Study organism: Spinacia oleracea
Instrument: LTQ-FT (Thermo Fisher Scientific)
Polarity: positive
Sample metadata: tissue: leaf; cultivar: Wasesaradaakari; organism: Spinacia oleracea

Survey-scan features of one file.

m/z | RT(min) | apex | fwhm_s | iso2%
963.697 | 19.89 | 3.5e4 | 9 | -
614.251 | 19.89 | 3.3e4 | 29 | -
789.208 | 19.92 | 9.9e6 | 9 | 6
585.039 | 19.92 | 1.4e5 | 9 | -
657.168 | 19.92 | 7.8e4 | 9 | -
1245.439 | 19.92 | 7.1e4 | 6 | -
691.018 | 19.92 | 3.7e4 | 13 | -
789.183 | 19.95 | 2.8e5 | 9 | 12
585.289 | 19.95 | 1.5e5 | 7 | -
585.790 | 19.95 | 4.6e4 | 9 | -
789.727 | 19.95 | 3.4e4 | 9 | -
981.703 | 19.95 | 3.2e4 | 7 | -
1000.376 | 19.98 | 5.9e5 | 7 | -
1263.114 | 19.98 | 9.6e4 | 9 | -
691.010 | 19.98 | 4.4e4 | 9 | -
394.867 | 19.98 | 3.3e4 | 7 | -
235.181 | 20.01 | 1.4e5 | 39 | -
461.166 | 20.04 | 5.9e4 | 8 | -
1127.314 | 20.04 | 5.0e4 | 8 | -
995.269 | 20.08 | 3.2e5 | 8 | 16
598.002 | 20.08 | 3.7e4 | 10 | -
706.638 | 20.11 | 6.3e4 | 16 | -
777.101 | 20.11 | 4.9e4 | 18 | -
647.752 | 20.11 | 4.6e4 | 14 | -
647.584 | 20.11 | 4.5e4 | 14 | -
706.364 | 20.11 | 4.4e4 | 16 | -
706.819 | 20.11 | 3.4e4 | 14 | -
387.202 | 20.15 | 9.3e4 | 10 | -
647.668 | 20.15 | 8.1e4 | 10 | -
706.456 | 20.15 | 6.6e4 | 20 | -
706.729 | 20.15 | 5.9e4 | 14 | -
647.501 | 20.15 | 3.2e4 | 8 | -
1141.328 | 20.18 | 2.5e5 | 8 | 22
706.546 | 20.18 | 8.2e4 | 14 | -
713.231 | 20.18 | 5.8e4 | 8 | -
777.300 | 20.18 | 5.5e4 | 12 | -
777.200 | 20.18 | 5.2e4 | 14 | -
777.000 | 20.18 | 5.1e4 | 14 | -
1006.048 | 20.22 | 6.0e4 | 6 | -
1006.382 | 20.22 | 4.6e4 | 8 | -
597.925 | 20.22 | 4.3e4 | 14 | -
719.304 | 20.22 | 3.8e4 | 8 | -
776.900 | 20.22 | 3.5e4 | 16 | -
578.978 | 20.25 | 4.0e4 | 6 | -
694.773 | 20.28 | 4.7e4 | 12 | -
694.573 | 20.28 | 4.5e4 | 8 | -
641.220 | 20.32 | 3.3e4 | 8 | -
563.234 | 20.35 | 4.2e5 | 8 | 4
235.181 | 20.35 | 1.4e5 | 22 | -
580.261 | 20.35 | 3.9e4 | 8 | -
657.168 | 20.38 | 8.1e4 | 8 | -
1009.285 | 20.38 | 6.0e4 | 8 | -
411.129 | 20.38 | 5.2e4 | 8 | -
906.636 | 20.41 | 4.5e4 | 8 | -
1127.313 | 20.41 | 3.9e4 | 8 | -
503.250 | 20.51 | 4.5e4 | 8 | -
1171.338 | 20.55 | 3.5e4 | 6 | -
773.215 | 20.64 | 6.9e5 | 8 | 8
610.273 | 20.71 | 3.4e4 | 10 | -
803.224 | 20.75 | 1.2e7 | 8 | 7
671.184 | 20.75 | 1.1e5 | 8 | -
593.246 | 20.75 | 8.8e4 | 8 | -
431.192 | 20.75 | 6.9e4 | 8 | -
380.033 | 20.75 | 5.4e4 | 220 | -
1459.393 | 20.78 | 1.4e5 | 7 | 30
657.166 | 20.83 | 6.9e6 | 9 | 5
1313.333 | 20.83 | 4.7e5 | 7 | 23
235.181 | 20.83 | 1.5e5 | 25 | -
593.246 | 20.89 | 1.5e5 | 7 | -
607.204 | 20.89 | 1.2e5 | 7 | -
610.273 | 20.89 | 3.6e4 | 7 | -
1249.410 | 20.89 | 3.5e4 | 11 | -
691.050 | 20.89 | 3.3e4 | 13 | -
982.189 | 20.92 | 4.1e4 | 12 | -
431.192 | 20.92 | 3.4e4 | 11 | -
1047.602 | 20.92 | 3.4e4 | 8 | -
685.163 | 20.96 | 6.3e4 | 6 | -
643.371 | 20.96 | 5.3e4 | 8 | -
1047.338 | 20.96 | 3.9e4 | 12 | -
1141.329 | 20.96 | 3.3e4 | 10 | -
1009.284 | 20.99 | 4.1e5 | 8 | 14
1047.270 | 20.99 | 4.9e4 | 10 | -
1047.393 | 20.99 | 3.8e4 | 8 | -
642.240 | 21.09 | 3.7e4 | 10 | -
445.135 | 21.13 | 2.6e5 | 8 | -
751.246 | 21.13 | 2.0e5 | 8 | 7
607.203 | 21.13 | 2.0e5 | 10 | 5
462.161 | 21.13 | 3.5e4 | 8 | -
651.251 | 21.16 | 1.5e5 | 8 | -
633.240 | 21.16 | 1.1e5 | 8 | -
668.278 | 21.16 | 5.3e4 | 10 | -
467.159 | 21.26 | 5.5e4 | 10 | -
769.278 | 21.26 | 4.0e4 | 12 | -
995.268 | 21.26 | 3.3e4 | 8 | -
681.261 | 21.32 | 2.2e5 | 10 | 7
519.208 | 21.32 | 9.7e4 | 12 | -
698.288 | 21.32 | 6.1e4 | 12 | -
593.245 | 21.32 | 3.3e4 | 8 | -
743.169 | 21.39 | 1.4e5 | 8 | -
643.324 | 21.39 | 4.2e4 | 8 | -
935.245 | 21.43 | 8.6e5 | 10 | 13
235.181 | 21.43 | 1.5e5 | 51 | -
1273.313 | 21.46 | 3.9e4 | 10 | -
787.195 | 21.53 | 9.7e4 | 8 | -
965.258 | 21.57 | 7.8e5 | 8 | 12
425.093 | 21.57 | 3.5e4 | 11 | -
633.241 | 21.64 | 1.6e5 | 11 | -
765.225 | 21.64 | 6.4e4 | 11 | -
599.199 | 21.67 | 6.5e4 | 8 | -
935.245 | 21.71 | 2.2e6 | 8 | 10
451.218 | 21.71 | 1.6e5 | 8 | -
289.165 | 21.71 | 6.7e4 | 8 | -
468.245 | 21.71 | 6.5e4 | 8 | -
649.235 | 21.74 | 6.5e4 | 10 | -
627.157 | 21.78 | 1.4e5 | 8 | -
641.173 | 21.84 | 1.1e5 | 8 | -
965.256 | 21.91 | 2.9e6 | 10 | 12
969.431 | 21.91 | 1.3e5 | 10 | -
969.181 | 21.91 | 1.1e5 | 10 | -
969.932 | 21.91 | 7.2e4 | 10 | -
968.929 | 21.91 | 6.2e4 | 8 | -
691.050 | 21.91 | 3.4e4 | 13 | -
691.028 | 21.95 | 3.5e4 | 25 | -
837.248 | 21.98 | 1.5e5 | 9 | 15
671.182 | 22.01 | 9.8e6 | 7 | 5
1341.365 | 22.01 | 2.7e5 | 7 | 27
235.181 | 22.01 | 1.6e5 | 33 | -
958.430 | 22.01 | 7.5e4 | 7 | -
958.680 | 22.01 | 7.1e4 | 7 | -
1319.416 | 22.04 | 8.7e4 | 9 | 20
473.203 | 22.07 | 7.1e4 | 9 | -
593.246 | 22.07 | 6.3e4 | 9 | -
649.235 | 22.10 | 1.2e6 | 8 | 5
666.262 | 22.10 | 2.2e5 | 8 | -
1297.466 | 22.10 | 6.9e4 | 8 | -
943.322 | 22.10 | 5.0e4 | 8 | -
937.168 | 22.10 | 4.2e4 | 8 | -
936.918 | 22.10 | 3.5e4 | 8 | -
295.093 | 22.13 | 8.2e4 | 9 | -
926.417 | 22.16 | 7.4e4 | 10 | -
925.916 | 22.16 | 3.8e4 | 10 | -
926.166 | 22.19 | 8.8e4 | 10 | -
540.613 | 22.23 | 4.2e4 | 38 | -
949.262 | 22.26 | 5.9e5 | 8 | 12
769.278 | 22.26 | 3.4e4 | 8 | -
681.261 | 22.33 | 1.6e5 | 8 | -
519.208 | 22.33 | 7.0e4 | 8 | -
698.288 | 22.33 | 5.9e4 | 8 | -
481.317 | 22.36 | 4.3e5 | 8 | -
979.273 | 22.36 | 3.6e5 | 8 | 16
445.295 | 22.36 | 1.7e5 | 8 | -
463.306 | 22.36 | 1.3e5 | 8 | -
1009.285 | 22.36 | 5.3e4 | 8 | -
1118.727 | 22.36 | 5.3e4 | 57 | -
631.225 | 22.36 | 4.2e4 | 10 | -
637.214 | 22.36 | 3.2e4 | 10 | -
949.261 | 22.50 | 1.1e6 | 8 | 12
919.252 | 22.50 | 4.1e4 | 8 | -
841.352 | 22.53 | 4.0e4 | 8 | -
801.210 | 22.53 | 3.4e4 | 8 | -
757.184 | 22.60 | 1.9e5 | 8 | 8
810.918 | 22.60 | 1.8e5 | 148 | -
1069.342 | 22.63 | 8.4e4 | 8 | 16
979.270 | 22.70 | 2.9e6 | 8 | 11
996.301 | 22.70 | 4.5e4 | 8 | -
841.352 | 22.81 | 2.6e5 | 9 | 10
495.114 | 22.90 | 2.1e6 | 9 | 2
989.222 | 22.90 | 1.4e5 | 7 | -
691.032 | 22.90 | 3.2e4 | 11 | -
1297.314 | 22.93 | 8.1e4 | 7 | -
803.204 | 22.96 | 1.5e6 | 12 | 9
609.219 | 22.96 | 3.1e4 | 8 | -
252.087 | 22.99 | 7.8e4 | 10 | -
455.192 | 22.99 | 7.5e4 | 10 | 14
803.176 | 22.99 | 6.1e4 | 12 | 10
457.207 | 23.02 | 2.2e5 | 8 | -
965.260 | 23.02 | 5.3e4 | 8 | -
492.245 | 23.02 | 4.9e4 | 10 | -
425.093 | 23.13 | 3.9e4 | 8 | -
633.241 | 23.13 | 3.4e4 | 14 | -
833.213 | 23.16 | 6.0e6 | 10 | 7
839.337 | 23.29 | 7.2e4 | 8 | 7
235.181 | 23.32 | 1.5e5 | 18 | -
677.136 | 23.39 | 6.8e4 | 20 | 6
1298.606 | 23.39 | 4.4e4 | 10 | -
589.193 | 23.43 | 4.6e5 | 8 | 5
1281.578 | 23.43 | 3.2e5 | 10 | 25
581.115 | 23.43 | 7.3e4 | 10 | -
624.230 | 23.43 | 5.8e4 | 8 | -
827.408 | 23.43 | 4.3e4 | 8 | -
979.274 | 23.46 | 9.9e4 | 8 | -
1083.358 | 23.46 | 9.8e4 | 8 | 17
1149.535 | 23.46 | 4.7e4 | 10 | 18
467.159 | 23.53 | 5.7e4 | 10 | -
1119.730 | 23.56 | 3.2e4 | 43 | -
609.219 | 23.59 | 1.2e5 | 9 | 6
622.214 | 23.59 | 5.4e4 | 16 | -
811.420 | 23.62 | 8.0e4 | 148 | -
841.352 | 23.62 | 5.0e4 | 8 | -
610.285 | 23.66 | 1.0e5 | 155 | -
509.130 | 23.78 | 8.4e4 | 9 | -
592.204 | 23.81 | 1.0e5 | 7 | -
448.218 | 23.81 | 5.2e4 | 9 | -
431.192 | 23.84 | 1.6e5 | 9 | -
695.294 | 23.84 | 4.2e4 | 10 | -
235.181 | 23.87 | 1.6e5 | 41 | -
473.202 | 23.87 | 1.4e5 | 10 | -
490.229 | 23.87 | 4.7e4 | 10 | -
788.277 | 23.87 | 3.3e4 | 10 | -
763.293 | 23.91 | 3.7e4 | 8 | -
455.192 | 23.91 | 3.5e4 | 10 | -
1251.568 | 23.94 | 3.3e5 | 10 | 24
695.365 | 23.94 | 7.1e4 | 12 | 8
827.408 | 23.94 | 6.2e4 | 17 | -
1268.595 | 23.94 | 4.4e4 | 10 | -
519.333 | 23.94 | 4.3e4 | 10 | -
973.467 | 23.94 | 3.1e4 | 12 | 12
291.098 | 23.97 | 4.7e5 | 10 | -
581.189 | 23.97 | 6.6e4 | 8 | -
1119.527 | 24.00 | 1.1e5 | 10 | 18
833.216 | 24.00 | 4.8e4 | 9 | -
817.219 | 24.07 | 1.8e6 | 8 | 9
847.229 | 24.23 | 5.6e6 | 8 | 8
609.220 | 24.23 | 4.9e4 | 20 | -
622.215 | 24.23 | 3.5e4 | 10 | -
817.221 | 24.30 | 5.3e5 | 8 | 9
509.130 | 24.30 | 3.3e5 | 8 | -
235.181 | 24.30 | 1.5e5 | 32 | -
375.156 | 24.30 | 6.0e4 | 8 | -
915.461 | 24.30 | 3.3e4 | 8 | -
509.093 | 24.40 | 1.3e5 | 10 | -
540.614 | 24.40 | 3.8e4 | 28 | -
693.278 | 24.40 | 3.6e4 | 12 | -
677.283 | 24.43 | 7.5e4 | 8 | -
592.204 | 24.50 | 5.1e4 | 10 | -
1353.267 | 24.67 | 6.4e4 | 17 | 26
1015.201 | 24.70 | 1.4e5 | 17 | 17
1032.228 | 24.70 | 1.3e5 | 15 | 18
677.136 | 24.70 | 1.1e5 | 19 | 7
823.174 | 24.70 | 1.0e5 | 13 | 13
485.109 | 24.70 | 1.0e5 | 11 | -
655.152 | 24.70 | 4.7e4 | 9 | -
1370.294 | 24.70 | 4.6e4 | 17 | 29
1161.238 | 24.70 | 3.9e4 | 11 | 20
694.163 | 24.74 | 1.8e5 | 17 | 7
847.231 | 24.77 | 1.8e5 | 8 | 10
947.346 | 24.77 | 3.6e4 | 27 | 15
1001.462 | 24.81 | 4.6e4 | 8 | -
597.240 | 24.84 | 7.0e4 | 8 | -
607.203 | 24.84 | 4.2e4 | 8 | -
979.449 | 24.84 | 3.3e4 | 14 | -
609.282 | 24.94 | 3.1e5 | 19 | -
235.181 | 24.94 | 1.4e5 | 21 | -
1118.727 | 24.94 | 4.1e4 | 17 | 31
540.613 | 24.94 | 3.8e4 | 16 | -
509.130 | 24.97 | 1.2e5 | 9 | -
913.481 | 24.97 | 3.3e4 | 7 | -
691.031 | 25.05 | 4.4e4 | 16 | -
552.832 | 25.05 | 3.5e4 | 20 | -
1131.387 | 25.05 | 3.3e4 | 20 | 28
235.180 | 25.08 | 1.2e5 | 13 | -
523.081 | 25.08 | 6.1e4 | 5 | -
691.044 | 25.08 | 4.6e4 | 20 | -
614.264 | 25.08 | 4.4e4 | 32 | -
552.840 | 25.08 | 3.7e4 | 10 | -
789.764 | 25.08 | 3.6e4 | 18 | -
523.108 | 25.10 | 9.5e6 | 11 | 2
1045.213 | 25.10 | 1.2e6 | 11 | 17
691.023 | 25.10 | 4.8e4 | 11 | -
789.741 | 25.10 | 3.6e4 | 15 | -
394.875 | 25.10 | 3.2e4 | 15 | -
614.249 | 25.13 | 4.7e4 | 13 | -
552.824 | 25.13 | 4.0e4 | 13 | -
789.753 | 25.13 | 3.2e4 | 20 | -
614.257 | 25.19 | 3.3e4 | 11 | -
614.274 | 25.21 | 3.5e4 | 23 | -
679.299 | 25.24 | 1.7e5 | 7 | 10
567.136 | 25.24 | 3.2e4 | 8 | -
677.283 | 25.27 | 3.2e4 | 7 | -
540.613 | 25.44 | 4.9e4 | 43 | -
235.181 | 25.55 | 1.3e5 | 8 | -
451.164 | 25.55 | 4.1e4 | 10 | -
679.298 | 25.57 | 1.8e6 | 8 | 6
1118.727 | 25.62 | 5.0e4 | 124 | -
540.948 | 25.65 | 3.6e4 | 42 | -
235.181 | 25.71 | 1.6e5 | 16 | -
523.146 | 25.74 | 7.2e4 | 8 | -
507.114 | 25.79 | 7.7e5 | 8 | 2
1013.223 | 25.79 | 5.7e4 | 7 | -
572.265 | 25.85 | 3.4e4 | 7 | -
1043.234 | 25.85 | 3.3e4 | 9 | -
537.124 | 25.94 | 5.1e6 | 11 | 2
1073.242 | 25.94 | 1.4e6 | 9 | 17
691.020 | 25.94 | 3.5e4 | 26 | -
614.243 | 25.94 | 3.5e4 | 29 | -
1145.402 | 25.97 | 5.3e4 | 14 | 24
691.008 | 25.97 | 4.0e4 | 12 | -
614.233 | 25.97 | 3.8e4 | 10 | -
789.722 | 25.97 | 3.2e4 | 20 | -
572.265 | 26.05 | 1.2e5 | 9 | -
677.283 | 26.08 | 3.5e5 | 9 | 7
693.278 | 26.11 | 3.5e4 | 14 | -
595.130 | 26.17 | 7.4e4 | 9 | -
762.349 | 26.23 | 3.2e4 | 7 | -
540.948 | 26.35 | 4.3e4 | 75 | -
1397.627 | 26.48 | 4.7e4 | 7 | 32
1123.682 | 26.54 | 3.1e4 | 57 | -
765.299 | 26.57 | 1.1e5 | 9 | -
677.354 | 26.70 | 6.4e4 | 8 | -
609.146 | 26.73 | 6.9e4 | 9 | -
1282.610 | 26.95 | 6.8e4 | 12 | 19
1265.583 | 26.98 | 3.1e5 | 10 | 25
653.136 | 27.02 | 6.5e4 | 10 | -
609.146 | 27.02 | 4.8e4 | 8 | -
807.346 | 27.12 | 1.2e5 | 8 | 9
1133.542 | 27.12 | 3.4e4 | 16 | 21
1367.616 | 27.29 | 5.3e5 | 11 | 30
1368.119 | 27.29 | 1.3e5 | 9 | -
1089.514 | 27.29 | 1.1e5 | 11 | 19
1385.624 | 27.29 | 5.6e4 | 11 | 28
812.416 | 27.29 | 5.3e4 | 13 | -
503.338 | 27.29 | 4.4e4 | 19 | -
1384.643 | 27.32 | 4.9e4 | 13 | -
680.374 | 27.32 | 3.9e4 | 19 | -
932.641 | 27.40 | 3.3e4 | 21 | -
235.181 | 27.43 | 1.6e5 | 79 | -
1235.574 | 27.47 | 3.4e5 | 10 | 25
679.370 | 27.47 | 1.1e5 | 19 | -
825.429 | 27.47 | 7.1e4 | 10 | 13
1103.530 | 27.47 | 7.0e4 | 10 | 16
957.472 | 27.47 | 6.0e4 | 21 | 21
1252.600 | 27.47 | 5.2e4 | 8 | 53
1253.578 | 27.47 | 4.6e4 | 8 | 30
507.114 | 27.47 | 3.8e4 | 8 | -
1236.076 | 27.47 | 3.3e4 | 6 | -
932.498 | 27.54 | 4.6e4 | 16 | -
377.042 | 27.54 | 3.8e4 | 698 | -
521.082 | 27.65 | 1.5e5 | 13 | -
1041.130 | 27.65 | 4.1e4 | 13 | 23
521.066 | 27.65 | 3.2e4 | 10 | -
521.093 | 27.68 | 4.7e6 | 12 | 2
1041.182 | 27.68 | 6.3e5 | 13 | 17
1235.573 | 27.88 | 5.7e5 | 10 | 22
679.370 | 27.88 | 6.5e4 | 11 | -
1252.601 | 27.88 | 5.3e4 | 13 | 22
957.472 | 27.88 | 4.2e4 | 11 | 14
1236.076 | 27.88 | 4.0e4 | 10 | -
503.338 | 27.88 | 3.5e4 | 11 | -
812.416 | 27.88 | 3.4e4 | 13 | -
1089.515 | 27.88 | 3.2e4 | 10 | -
616.291 | 27.94 | 3.4e4 | 10 | -
235.181 | 28.04 | 1.5e5 | 9 | -
600.296 | 28.07 | 4.6e4 | 11 | -
540.948 | 28.07 | 4.3e4 | 52 | -
1103.529 | 28.10 | 1.8e5 | 7 | 21
679.370 | 28.10 | 8.3e4 | 9 | 8
1120.558 | 28.10 | 4.4e4 | 9 | 27
825.429 | 28.10 | 4.0e4 | 9 | -
811.419 | 28.37 | 1.1e5 | 518 | -
505.098 | 28.45 | 1.1e6 | 8 | 2
1009.191 | 28.45 | 1.1e5 | 7 | 19
1039.203 | 28.51 | 1.3e5 | 7 | 21
535.108 | 28.56 | 2.6e6 | 12 | 3
1069.211 | 28.56 | 5.5e5 | 8 | 15
1143.386 | 28.56 | 3.9e4 | 14 | 23
1127.219 | 28.62 | 3.2e4 | 9 | -
235.181 | 28.65 | 1.6e5 | 14 | -
593.115 | 28.65 | 9.7e4 | 9 | -
235.181 | 28.79 | 1.5e5 | 10 | -
235.181 | 28.91 | 1.7e5 | 27 | -
808.626 | 28.94 | 4.0e4 | 9 | -
808.461 | 28.97 | 7.1e4 | 21 | -
807.625 | 28.97 | 4.4e4 | 20 | -
969.151 | 28.97 | 4.1e4 | 23 | -
1409.625 | 29.01 | 4.6e5 | 10 | 29
600.296 | 29.01 | 9.9e4 | 10 | -
1410.129 | 29.01 | 5.9e4 | 10 | -
1426.653 | 29.01 | 3.5e4 | 12 | 36
1277.584 | 29.04 | 8.5e4 | 10 | 21
969.752 | 29.08 | 4.2e4 | 21 | -
808.629 | 29.08 | 3.3e4 | 10 | -
807.959 | 29.11 | 1.6e5 | 21 | -
807.792 | 29.11 | 1.1e5 | 21 | -
808.294 | 29.11 | 9.3e4 | 23 | -
969.351 | 29.11 | 4.6e4 | 25 | -
1307.595 | 29.14 | 5.0e4 | 8 | -
969.552 | 29.14 | 4.8e4 | 21 | -
844.142 | 29.17 | 6.1e4 | 19 | -
844.309 | 29.20 | 8.4e4 | 19 | -
1013.171 | 29.20 | 4.2e4 | 15 | -
843.976 | 29.23 | 3.3e4 | 15 | -
1277.583 | 29.27 | 1.1e5 | 10 | 28
839.408 | 29.49 | 6.0e4 | 8 | -
607.131 | 29.55 | 5.6e4 | 9 | -
810.416 | 29.62 | 2.9e5 | 522 | -
810.917 | 29.80 | 2.4e5 | 920 | -
669.146 | 29.90 | 1.6e5 | 9 | 9
1155.845 | 30.14 | 4.1e4 | 9 | -
699.157 | 30.20 | 6.6e5 | 9 | 8
1277.583 | 30.36 | 9.0e4 | 10 | 31
